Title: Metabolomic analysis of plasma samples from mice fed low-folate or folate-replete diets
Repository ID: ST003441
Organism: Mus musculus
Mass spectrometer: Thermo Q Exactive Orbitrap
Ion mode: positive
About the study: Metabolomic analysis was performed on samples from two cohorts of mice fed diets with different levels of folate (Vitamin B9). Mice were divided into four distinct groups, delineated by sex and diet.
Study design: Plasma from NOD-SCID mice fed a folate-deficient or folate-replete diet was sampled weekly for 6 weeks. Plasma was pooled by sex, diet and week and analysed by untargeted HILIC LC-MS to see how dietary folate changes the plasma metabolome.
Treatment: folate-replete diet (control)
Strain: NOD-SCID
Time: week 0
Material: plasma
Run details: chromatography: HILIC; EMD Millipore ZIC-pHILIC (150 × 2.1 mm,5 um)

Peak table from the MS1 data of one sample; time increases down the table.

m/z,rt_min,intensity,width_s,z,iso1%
239.149,5.44,7.7e4,19,-,-
573.314,5.46,2.5e5,37,-,-
405.199,5.46,2.1e5,34,-,-
135.106,5.46,1.4e5,13,-,-
148.097,5.48,2.4e5,24,-,-
277.116,5.48,1.8e5,26,-,-
291.191,5.48,9.5e4,13,-,-
213.160,5.48,7.7e4,29,-,-
97.040,5.50,9.0e4,53,-,-
109.076,5.52,8.8e4,38,-,-
96.064,5.52,7.7e4,25,-,-
140.071,5.54,2.6e5,21,-,-
135.107,5.54,1.3e5,9,-,-
144.092,5.54,1.0e5,21,-,-
316.223,5.56,3.9e5,27,1,20
324.845,5.56,1.7e5,18,-,-
144.094,5.56,1.6e5,21,-,-
135.097,5.56,1.4e5,20,-,-
262.165,5.58,8.0e5,21,-,-
102.066,5.58,7.2e5,18,-,-
144.096,5.58,4.9e5,11,-,-
144.147,5.58,2.4e5,12,-,-
226.105,5.58,2.1e5,19,-,-
217.097,5.58,1.3e5,19,-,-
129.105,5.60,5.3e5,20,-,-
130.159,5.60,4.9e5,48,-,-
121.072,5.60,4.0e5,14,-,-
123.081,5.60,2.9e5,33,-,-
322.847,5.60,1.5e5,16,-,-
215.035,5.60,1.3e5,12,-,-
258.108,5.60,8.1e4,19,-,-
132.096,5.62,3.5e5,12,-,-
145.099,5.62,2.6e5,19,-,-
151.075,5.62,2.5e5,29,-,-
231.074,5.62,1.7e5,12,-,-
287.196,5.62,1.6e5,9,-,-
248.164,5.62,9.4e4,23,-,-
87.510,5.62,7.8e4,11,-,-
514.312,5.64,5.3e5,21,1,35
173.128,5.64,2.1e5,22,-,-
263.168,5.64,1.3e5,20,-,-
192.102,5.64,9.0e4,9,-,-
193.069,5.64,8.1e4,9,-,-
144.056,5.66,2.4e5,10,-,-
221.035,5.66,1.3e5,15,-,-
139.076,5.66,1.1e5,13,-,-
326.844,5.66,1.0e5,14,-,-
320.045,5.66,9.1e4,10,-,-
186.113,5.68,5.7e5,45,1,11
168.102,5.68,2.6e5,31,-,-
146.060,5.68,1.4e5,25,-,-
521.329,5.68,1.2e5,13,-,-
144.112,5.68,9.4e4,15,-,-
338.161,5.68,7.7e4,22,-,-
131.090,5.68,7.6e4,27,-,-
192.066,5.70,5.0e5,20,-,-
370.233,5.70,3.0e5,28,1,21
136.076,5.70,2.4e5,26,-,-
235.050,5.70,1.3e5,12,-,-
146.118,5.70,1.3e5,21,-,-
261.121,5.70,1.2e5,26,-,-
430.154,5.70,1.0e5,6,-,-
132.110,5.70,1.0e5,19,-,-
188.092,5.70,8.1e4,41,-,-
128.107,5.70,7.5e4,20,-,-
193.095,5.72,1.8e5,33,-,-
399.019,5.72,1.8e5,16,-,-
303.228,5.72,9.1e4,14,-,-
151.112,5.72,8.3e4,10,-,-
371.217,5.72,8.3e4,16,-,-
120.044,5.72,8.2e4,10,-,-
988.851,5.72,7.9e4,12,-,-
217.068,5.73,6.3e5,21,-,-
321.042,5.73,2.7e5,16,-,-
874.785,5.73,2.5e5,37,-,-
209.129,5.73,1.3e5,21,-,-
258.095,5.73,1.3e5,17,-,-
796.581,5.73,1.1e5,7,-,-
424.198,5.73,7.9e4,6,-,-
133.099,5.75,2.3e5,20,-,-
172.097,5.75,2.3e5,21,-,-
229.118,5.75,2.2e5,21,-,-
904.589,5.75,1.4e5,37,-,-
837.613,5.75,1.1e5,16,-,-
150.055,5.75,9.5e4,65,-,-
376.233,5.75,9.3e4,12,-,-
873.784,5.77,2.9e5,14,3,118
219.170,5.77,1.9e5,10,-,-
84.396,5.77,1.8e5,27,-,-
132.109,5.77,1.4e5,29,-,-
154.086,5.77,1.2e5,35,-,-
167.107,5.77,1.0e5,5,-,-
86.118,5.77,9.9e4,10,-,-
216.123,5.77,9.2e4,13,-,-
86.951,5.77,7.8e4,8,-,-
85.028,5.79,6.6e5,6,-,-
316.086,5.79,2.6e5,17,-,-
132.142,5.79,1.9e5,22,-,-
676.207,5.79,1.3e5,27,-,-
828.549,5.79,1.3e5,28,-,-
860.421,5.79,1.1e5,13,3,118
87.093,5.79,1.1e5,24,-,-
84.508,5.79,9.9e4,19,-,-
757.554,5.79,8.1e4,23,-,-
815.632,5.79,7.7e4,13,-,-
190.107,5.81,4.7e5,22,-,-
135.096,5.81,1.7e5,29,-,-
310.130,5.81,1.4e5,14,-,-
353.207,5.81,1.1e5,19,-,-
705.581,5.81,1.0e5,7,-,-
325.053,5.83,3.9e5,21,-,-
116.107,5.83,1.3e5,15,-,-
92.639,5.83,1.2e5,20,-,-
804.550,5.83,1.2e5,34,-,-
94.065,5.83,1.1e5,26,-,-
92.602,5.83,9.9e4,27,-,-
189.087,5.83,9.6e4,17,-,-
366.210,5.83,8.8e4,8,-,-
212.128,5.83,8.8e4,23,-,-
151.144,5.83,8.6e4,9,-,-
933.458,5.83,8.5e4,28,2,113
166.144,5.83,8.5e4,9,-,-
173.081,5.83,7.8e4,8,-,-
127.039,5.85,4.4e5,19,-,-
842.402,5.85,2.9e5,30,1,62
840.398,5.85,2.3e5,20,3,95
77.079,5.85,1.6e5,15,-,-
135.107,5.85,1.4e5,9,-,-
87.511,5.85,1.2e5,14,-,-
394.189,5.85,1.0e5,14,-,-
155.070,5.85,9.8e4,10,-,-
137.060,5.87,1.5e5,16,-,-
221.092,5.87,1.5e5,20,-,-
804.403,5.87,1.2e5,12,-,-
204.100,5.87,1.1e5,13,-,-
167.034,5.87,9.5e4,43,-,-
157.084,5.87,8.3e4,38,-,-
171.109,5.87,7.5e4,15,-,-
252.049,5.89,1.2e5,34,-,-
92.676,5.89,1.2e5,10,-,-
229.199,5.89,1.0e5,13,-,-
204.199,5.91,5.3e5,15,-,-
158.081,5.91,1.5e5,25,-,-
206.140,5.91,1.2e5,13,-,-
152.071,5.91,1.1e5,20,-,-
226.119,5.91,1.1e5,26,-,-
135.143,5.91,1.0e5,139,-,-
127.050,5.91,8.6e4,21,-,-
91.971,5.93,2.9e5,35,-,-
92.046,5.93,2.9e5,26,-,-
121.028,5.93,2.5e5,20,-,-
841.066,5.93,2.5e5,16,-,-
100.112,5.93,2.4e5,20,-,-
92.639,5.93,1.4e5,27,-,-
160.133,5.93,1.4e5,12,-,-
763.594,5.93,1.3e5,23,-,-
243.134,5.93,1.3e5,13,-,-
176.092,5.93,1.2e5,15,-,-
267.120,5.93,1.1e5,12,-,-
210.113,5.93,1.1e5,26,-,-
195.088,5.93,8.4e4,8,-,-
188.129,5.93,7.5e4,14,-,-
257.150,5.95,2.8e5,88,-,-
102.091,5.95,2.4e5,25,-,-
621.814,5.95,1.3e5,15,-,-
804.737,5.95,1.2e5,17,-,-
227.128,5.95,1.1e5,15,-,-
420.332,5.95,1.1e5,11,-,-
116.017,5.95,1.0e5,8,-,-
228.098,5.95,9.9e4,14,-,-
135.081,5.95,8.6e4,12,-,-
396.916,5.95,8.3e4,14,-,-
205.121,5.97,6.3e5,13,-,-
841.400,5.97,1.4e5,16,-,-
140.118,5.97,1.3e5,31,-,-
273.145,5.97,1.1e5,6,-,-
123.117,5.97,7.7e4,8,-,-
204.047,5.99,5.7e5,8,-,-
276.196,5.99,4.2e5,105,-,-
400.244,5.99,3.3e5,104,-,-
842.736,5.99,3.2e5,26,3,94
204.107,5.99,2.7e5,21,-,-
207.131,5.99,1.8e5,12,-,-
383.217,6.01,6.2e5,112,-,-
168.090,6.01,5.7e5,15,-,-
204.202,6.01,5.0e5,15,-,-
204.136,6.01,4.8e5,20,-,-
172.170,6.01,4.6e5,22,-,-
548.810,6.01,3.1e5,27,-,-
92.083,6.01,1.6e5,26,-,-
269.124,6.01,1.4e5,19,-,-
128.954,6.01,1.4e5,24,-,-
272.137,6.01,1.0e5,8,-,-
181.122,6.01,8.9e4,12,-,-
145.050,6.03,5.9e5,18,-,-
137.027,6.03,2.6e5,18,-,-
326.087,6.03,1.5e5,8,-,-
119.016,6.03,1.4e5,12,-,-
136.064,6.03,1.2e5,5,-,-
336.193,6.03,1.0e5,29,-,-
92.602,6.03,9.8e4,14,-,-
89.618,6.03,8.9e4,19,-,-
92.676,6.03,8.2e4,9,-,-
82.065,6.03,7.8e4,8,-,-
212.087,6.05,5.4e5,18,-,-
139.112,6.05,8.1e4,41,-,-
433.331,6.07,4.7e5,287,-,-
205.121,6.07,4.5e5,6,-,-
168.077,6.07,3.3e5,18,-,-
199.181,6.07,2.5e5,41,-,-
84.396,6.07,1.9e5,15,-,-
447.347,6.07,1.7e5,18,-,-
515.316,6.07,1.3e5,8,-,-
91.075,6.07,1.2e5,18,-,-
127.073,6.07,8.8e4,12,-,-
393.290,6.07,8.8e4,14,-,-
184.064,6.08,7.8e5,14,-,-
365.207,6.08,4.0e5,34,-,-
621.313,6.08,4.0e5,25,-,-
193.155,6.08,3.8e5,9,-,-
621.063,6.08,2.6e5,18,-,-
482.228,6.08,2.1e5,14,-,-
105.954,6.08,1.7e5,27,-,-
106.086,6.08,1.2e5,15,-,-
138.116,6.10,4.7e5,15,-,-
281.150,6.10,1.4e5,20,-,-
109.076,6.10,1.4e5,8,-,-
353.207,6.10,1.0e5,13,-,-
97.991,6.10,1.0e5,9,-,-
277.199,6.10,9.0e4,16,-,-
98.984,6.10,8.7e4,8,-,-
118.051,6.12,8.5e5,6,-,-
152.128,6.12,8.2e5,387,-,-
138.043,6.12,5.5e5,19,-,-
874.119,6.12,5.1e5,15,-,-
179.005,6.12,3.4e5,15,-,-
212.176,6.12,2.7e5,24,-,-
829.752,6.12,2.4e5,32,3,76
215.103,6.12,2.4e5,21,-,-
136.022,6.12,2.2e5,116,-,-
188.092,6.12,1.8e5,6,-,-
124.039,6.12,1.7e5,8,-,-
422.184,6.12,1.4e5,28,-,-
157.084,6.12,1.3e5,11,-,-
84.508,6.12,1.3e5,24,-,-
156.077,6.14,2.9e5,14,-,-
874.453,6.14,2.7e5,21,-,-
176.066,6.14,2.6e5,12,-,-
84.081,6.14,2.2e5,17,-,-
221.035,6.14,1.9e5,15,-,-
321.202,6.14,1.7e5,12,-,-
171.138,6.14,1.7e5,26,-,-
190.098,6.14,1.6e5,18,-,-
137.088,6.14,1.4e5,12,-,-
251.055,6.14,1.3e5,14,-,-
132.063,6.14,1.2e5,24,-,-
86.118,6.14,1.1e5,8,-,-
559.150,6.16,6.0e5,12,1,32
270.091,6.16,4.7e5,19,-,-
212.106,6.16,4.7e5,6,-,-
85.028,6.16,3.4e5,6,-,-
388.219,6.16,3.0e5,13,-,-
159.028,6.16,2.9e5,12,-,-
747.270,6.16,2.9e5,18,-,-
814.685,6.16,1.8e5,17,-,-
132.143,6.16,1.5e5,11,-,-
400.182,6.16,1.5e5,11,-,-
149.060,6.16,1.3e5,7,-,-
86.075,6.16,1.1e5,13,-,-
74.087,6.16,1.0e5,8,-,-
208.191,6.18,2.8e5,7,-,-
129.074,6.18,2.2e5,15,-,-
91.107,6.18,2.0e5,19,-,-
549.311,6.18,1.9e5,17,-,-
80.049,6.18,1.8e5,33,-,-
92.045,6.18,1.8e5,19,-,-
115.075,6.18,1.7e5,69,-,-
313.052,6.18,1.6e5,18,-,-
140.069,6.18,1.6e5,21,-,-
87.510,6.18,1.4e5,31,-,-
192.131,6.18,1.4e5,24,-,-
764.119,6.18,9.9e4,6,-,-
97.040,6.18,8.7e4,11,-,-
502.158,6.20,3.5e5,11,-,-
332.096,6.20,3.2e5,20,-,-
733.255,6.20,2.3e5,13,-,-
86.098,6.20,1.7e5,13,-,-
219.196,6.20,1.7e5,28,-,-
292.073,6.22,7.2e5,15,-,-
118.093,6.22,5.7e5,15,-,-
212.012,6.22,2.4e5,22,-,-
232.129,6.22,2.3e5,18,-,-
773.586,6.22,1.9e5,32,-,-
174.113,6.22,1.5e5,19,-,-
226.180,6.22,9.0e4,6,-,-
186.087,6.24,5.5e5,18,-,-
208.154,6.24,1.9e5,39,-,-
288.192,6.24,1.7e5,14,-,-
434.334,6.24,1.4e5,182,-,-
147.984,6.24,1.3e5,54,-,-
146.081,6.26,7.6e5,21,-,-
172.153,6.26,1.9e5,21,-,-
82.065,6.26,1.3e5,5,-,-
537.169,6.26,1.2e5,14,-,-
180.102,6.26,1.1e5,16,-,-
111.044,6.28,7.7e5,15,-,-
168.066,6.28,2.4e5,7,-,-
756.552,6.28,2.4e5,31,-,-
185.165,6.28,2.2e5,27,-,-
110.071,6.28,2.0e5,21,-,-
113.071,6.28,1.5e5,7,-,-
288.108,6.28,1.5e5,9,-,-
422.184,6.28,1.4e5,13,-,-
195.123,6.28,1.1e5,7,-,-
100.076,6.30,9.4e5,16,-,-
118.121,6.30,8.6e5,15,-,-
188.060,6.30,3.8e5,16,-,-
248.170,6.30,3.3e5,211,-,-
151.057,6.30,2.4e5,11,-,-
302.207,6.30,2.4e5,22,-,-
84.396,6.30,1.9e5,13,-,-
155.075,6.30,1.4e5,14,-,-
434.039,6.30,1.2e5,9,-,-
103.955,6.32,3.7e5,157,-,-
829.753,6.32,1.7e5,12,-,-
150.010,6.32,1.6e5,8,-,-
421.200,6.32,1.6e5,9,-,-
156.077,6.32,1.4e5,16,-,-
84.508,6.32,1.3e5,22,-,-
192.087,6.32,1.1e5,8,-,-
114.055,6.32,1.1e5,14,-,-
813.619,6.34,4.0e5,47,-,-
896.113,6.34,3.9e5,16,3,108
150.052,6.34,3.3e5,6,-,-
87.399,6.34,3.2e5,8,-,-
87.026,6.34,3.0e5,16,-,-
194.023,6.34,2.8e5,15,-,-
211.980,6.34,1.8e5,20,-,-
215.139,6.34,1.3e5,11,-,-
811.666,6.34,1.3e5,64,-,-
228.232,6.34,1.3e5,7,-,-
175.090,6.34,9.2e4,30,-,-
147.064,6.36,4.8e5,19,-,-
107.065,6.36,2.7e5,15,-,-
205.106,6.36,2.4e5,18,-,-
91.971,6.36,1.6e5,22,-,-
744.553,6.36,1.0e5,12,-,-
142.065,6.38,3.8e5,18,-,-
253.007,6.38,2.7e5,19,-,-
205.176,6.38,1.7e5,13,-,-
904.589,6.38,1.5e5,14,-,-
97.040,6.38,1.2e5,13,-,-
212.059,6.38,8.1e4,8,-,-
158.068,6.40,7.6e5,16,-,-
117.057,6.40,3.9e5,19,-,-
140.044,6.40,3.8e5,15,-,-
836.608,6.40,3.6e5,47,-,-
206.095,6.40,2.5e5,17,-,-
814.627,6.40,2.3e5,46,-,-
134.031,6.40,2.2e5,15,-,-
290.269,6.40,2.0e5,232,-,-
766.229,6.40,1.7e5,18,-,-
219.174,6.40,1.4e5,14,-,-
91.054,6.40,1.4e5,15,-,-
74.023,6.40,1.2e5,15,-,-
790.618,6.40,1.2e5,21,-,-
732.552,6.40,1.1e5,11,-,-
91.075,6.40,9.6e4,9,-,-
155.069,6.42,8.4e5,16,-,-
927.351,6.42,3.5e5,5,-,-
150.052,6.42,2.9e5,8,-,-
734.568,6.42,2.7e5,84,1,45
84.396,6.42,2.3e5,7,-,-
157.072,6.42,2.2e5,12,-,-
111.059,6.42,1.8e5,12,-,-
621.063,6.42,1.5e5,7,-,-
206.140,6.42,1.5e5,17,-,-
283.074,6.42,1.4e5,14,-,-
89.618,6.42,9.6e4,24,-,-
174.124,6.42,8.8e4,8,-,-
115.054,6.44,3.1e5,14,-,-
896.780,6.44,2.9e5,18,-,-
460.149,6.44,2.4e5,18,-,-
520.340,6.44,1.4e5,49,-,-
156.066,6.44,1.3e5,11,-,-
114.066,6.44,1.2e5,11,-,-
87.175,6.44,1.1e5,11,-,-
431.169,6.44,1.0e5,8,-,-
212.104,6.46,6.1e5,24,-,-
312.111,6.46,1.7e5,15,-,-
255.005,6.46,1.4e5,9,-,-
396.169,6.46,1.4e5,12,-,-
205.021,6.46,1.3e5,13,-,-
843.403,6.46,8.8e4,11,-,-
409.187,6.48,9.2e5,15,1,23
130.065,6.48,5.1e5,20,-,-
410.105,6.48,4.4e5,21,-,-
416.185,6.48,4.1e5,20,-,-
820.266,6.48,3.8e5,25,1,66
189.068,6.48,3.5e5,19,-,-
